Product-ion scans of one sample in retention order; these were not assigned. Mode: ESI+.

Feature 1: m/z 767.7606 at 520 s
1) 59.063;6
2) 88.078;10
3) 88.113;58
4) 89.117;8
5) 118.125;3
6) 132.138;35
7) 184.070;6
8) 282.276;5
9) 308.293;12
10) 309.298;11
11) 310.316;4
12) 359.271;4
13) 361.263;5
14) 362.278;12
15) 626.526;5
16) 626.545;3
17) 650.604;4
18) 650.640;25
19) 668.654;100
20) 708.505;5
21) 749.518;3
22) 767.753;49

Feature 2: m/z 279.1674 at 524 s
1) 54.988;2
2) 88.113;10
3) 98.976;93
4) 121.029;4
5) 149.023;100
6) 158.996;61
7) 159.033;63
8) 171.034;2
9) 173.051;6
10) 196.107;3
11) 201.045;55
12) 205.085;10
13) 219.018;5
14) 219.054;26
15) 219.089;17

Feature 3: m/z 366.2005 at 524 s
1) 84.083;3
2) 88.113;40
3) 100.112;3
4) 181.065;3
5) 201.046;11
6) 223.107;8
7) 265.125;4
8) 279.093;100
9) 279.180;3
10) 282.177;7
11) 314.916;2
12) 324.197;2
13) 331.248;2
14) 349.192;3

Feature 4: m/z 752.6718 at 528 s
1) 88.076;6
2) 88.113;26
3) 102.128;1
4) 264.270;1
5) 265.274;1
6) 361.275;1
7) 523.472;1
8) 549.485;3
9) 575.502;1
10) 577.525;1
11) 611.533;1
12) 632.636;1
13) 633.641;1
14) 634.639;2
15) 635.640;4
16) 651.656;1
17) 652.643;1
18) 653.660;3
19) 717.597;1
20) 752.665;100

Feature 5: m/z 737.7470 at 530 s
1) 88.113;41
2) 264.268;15
3) 282.279;2
4) 602.622;2
5) 614.619;7
6) 620.634;2
7) 632.632;76
8) 638.641;4
9) 650.641;27
10) 702.578;2
11) 737.745;100

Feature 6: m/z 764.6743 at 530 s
1) 74.098;1
2) 83.088;1
3) 88.115;1
4) 100.114;14
5) 102.129;1
6) 184.072;1
7) 264.264;1
8) 282.279;1
9) 310.309;1
10) 339.295;1
11) 340.289;1
12) 447.326;1
13) 448.328;1
14) 575.512;1
15) 579.534;20
16) 623.500;2
17) 632.637;1
18) 633.642;2
19) 647.651;1
20) 659.655;1
21) 665.577;1
22) 665.663;3
23) 677.662;1
24) 705.489;1
25) 746.575;1
26) 747.578;1
27) 764.672;100

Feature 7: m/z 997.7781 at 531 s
1) 100.115;3
2) 184.072;3
3) 262.980;4
4) 348.264;4
5) 427.348;4
6) 429.374;97
7) 430.378;12
8) 445.367;100
9) 446.379;3
10) 485.418;6
11) 488.441;11
12) 503.435;24
13) 504.427;8
14) 650.652;4
15) 672.622;4
16) 673.618;11
17) 877.582;5
18) 880.718;13
19) 935.571;10
20) 935.605;15
21) 935.637;8
22) 937.541;3
23) 937.569;7
24) 937.609;14
25) 962.811;5
26) 980.732;10

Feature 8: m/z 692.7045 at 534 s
1) 59.063;12
2) 88.115;1
3) 95.085;1
4) 184.069;2
5) 307.255;4
6) 307.271;2
7) 313.279;1
8) 327.342;1
9) 339.285;10
10) 368.390;2
11) 393.334;6
12) 413.271;2
13) 577.503;1
14) 593.591;2
15) 616.620;2
16) 634.660;1
17) 647.452;2
18) 657.561;1
19) 657.587;13
20) 674.583;2
21) 674.652;10
22) 675.567;2
23) 675.722;1
24) 692.702;100

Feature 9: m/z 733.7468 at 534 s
1) 184.073;4
2) 266.287;4
3) 268.299;4
4) 368.385;3
5) 488.377;2
6) 510.460;2
7) 549.483;4
8) 550.492;14
9) 616.638;15
10) 632.638;3
11) 634.647;100
12) 733.748;20

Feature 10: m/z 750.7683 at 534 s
1) 88.113;6
2) 264.267;13
3) 265.271;8
4) 282.281;3
5) 310.308;5
6) 603.628;4
7) 614.618;2
8) 615.625;7
9) 632.635;15
10) 633.634;100
11) 650.634;5
12) 651.643;42
13) 709.375;40

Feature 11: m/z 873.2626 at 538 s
1) 59.063;6
2) 125.004;1
3) 184.074;10
4) 675.617;1
5) 758.585;1
6) 780.538;1
7) 782.560;1
8) 784.094;1
9) 784.911;2
10) 785.615;1
11) 786.607;21
12) 813.564;3
13) 838.706;1
14) 856.694;3
15) 873.262;100

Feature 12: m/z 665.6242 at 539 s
1) 264.267;3
2) 265.272;2
3) 278.284;20
4) 279.288;16
5) 296.296;3
6) 297.297;2
7) 617.643;2
8) 629.640;11
9) 647.652;100

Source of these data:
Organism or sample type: Homo sapiens
Clinical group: healthy control
Treatment: peak exercise
Method: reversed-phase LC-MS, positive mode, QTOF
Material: plasma
Study: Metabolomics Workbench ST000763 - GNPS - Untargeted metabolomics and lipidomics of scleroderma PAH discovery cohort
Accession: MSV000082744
